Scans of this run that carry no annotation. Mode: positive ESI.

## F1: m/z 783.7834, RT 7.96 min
m/z|abundance
255.158|4
388.750|4
539.383|3
591.398|4
598.411|4
736.741|4
747.264|7
771.528|4
779.935|7
780.142|6
780.540|8
780.890|4
782.167|4
783.785|100

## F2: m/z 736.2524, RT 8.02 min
m/z|abundance
306.865|2
422.774|2
591.875|3
681.470|3
699.721|3
711.645|3
732.690|7
732.898|4
733.105|7
733.291|6
733.501|10
733.693|3
734.496|3
736.251|100

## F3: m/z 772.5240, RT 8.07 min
m/z|abundance
468.277|6
686.463|7
736.745|6
760.833|9
762.516|6
768.523|7
768.686|6
769.001|7
769.515|6
770.319|7
770.508|11
770.708|18
770.914|28
772.513|100

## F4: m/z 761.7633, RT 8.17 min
m/z|abundance
233.180|3
388.242|3
431.808|3
504.325|3
607.411|3
747.265|3
748.000|2
748.674|3
757.720|3
758.026|4
758.272|3
758.846|4
759.312|3
761.763|100

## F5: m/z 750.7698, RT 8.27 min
m/z|abundance
548.859|4
562.386|4
598.423|4
685.458|3
714.493|4
736.517|5
738.352|5
747.282|4
747.503|7
747.731|7
748.308|6
748.514|11
748.696|5
750.769|100

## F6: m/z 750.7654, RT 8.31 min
m/z|abundance
444.284|3
562.372|4
599.386|3
607.408|3
643.452|4
694.058|3
702.664|3
723.477|3
744.369|3
747.294|4
747.495|7
748.515|8
748.826|4
750.762|100

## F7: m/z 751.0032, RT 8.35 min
m/z|abundance
318.038|3
447.303|4
555.362|4
566.623|4
644.547|3
649.459|3
709.359|4
745.721|4
747.333|5
747.479|6
747.937|3
748.323|8
748.498|12
751.010|100

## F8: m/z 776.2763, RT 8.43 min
m/z|abundance
475.314|4
722.469|3
729.008|3
739.753|3
772.520|5
773.023|3
773.511|5
773.728|8
773.940|7
774.124|9
774.330|4
774.526|5
774.676|4
776.278|100

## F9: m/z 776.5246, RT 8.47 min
m/z|abundance
577.379|3
665.450|4
739.497|3
762.306|4
762.542|5
772.842|3
773.007|4
773.534|3
773.736|6
773.930|8
774.137|5
774.328|6
774.524|8
776.529|100

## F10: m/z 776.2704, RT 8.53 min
m/z|abundance
272.838|4
473.312|4
540.357|4
620.423|4
725.477|5
762.114|4
772.739|5
773.549|6
773.715|20
773.927|12
774.121|16
774.324|5
774.547|5
776.279|100

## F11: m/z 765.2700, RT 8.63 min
m/z|abundance
679.446|4
727.478|4
737.501|4
753.511|4
761.742|5
762.119|12
762.332|5
762.514|8
762.699|4
762.916|8
763.053|5
763.380|5
763.491|7
765.265|100

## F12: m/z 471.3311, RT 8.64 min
m/z|abundance
469.323|14
471.330|100

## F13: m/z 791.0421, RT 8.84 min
m/z|abundance
225.086|5
562.037|4
777.859|6
787.284|4
787.549|7
787.707|3
787.977|5
788.134|9
788.343|5
788.536|10
788.706|5
788.941|7
789.122|3
791.039|100

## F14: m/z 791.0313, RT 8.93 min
m/z|abundance
225.088|7
672.764|5
751.526|6
754.260|6
773.716|6
782.196|6
785.523|5
787.346|7
788.140|20
788.337|18
788.539|12
788.726|9
789.133|5
791.043|100

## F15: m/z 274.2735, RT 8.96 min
m/z|abundance
106.085|5
256.253|14
274.275|100

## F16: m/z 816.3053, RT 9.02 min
m/z|abundance
802.948|5
803.146|7
803.342|4
803.551|4
811.571|4
811.782|4
811.950|5
812.363|7
812.549|6
812.757|3
812.951|4
814.355|5
814.549|6
816.308|100

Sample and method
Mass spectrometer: microTOF LC
Preparation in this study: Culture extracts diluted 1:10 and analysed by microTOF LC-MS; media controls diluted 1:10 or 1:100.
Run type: medium control
Medium: minimal medium (MM)
Study: Streptomyces species QL37 standards
Tags: standards, pure compounds
MassIVE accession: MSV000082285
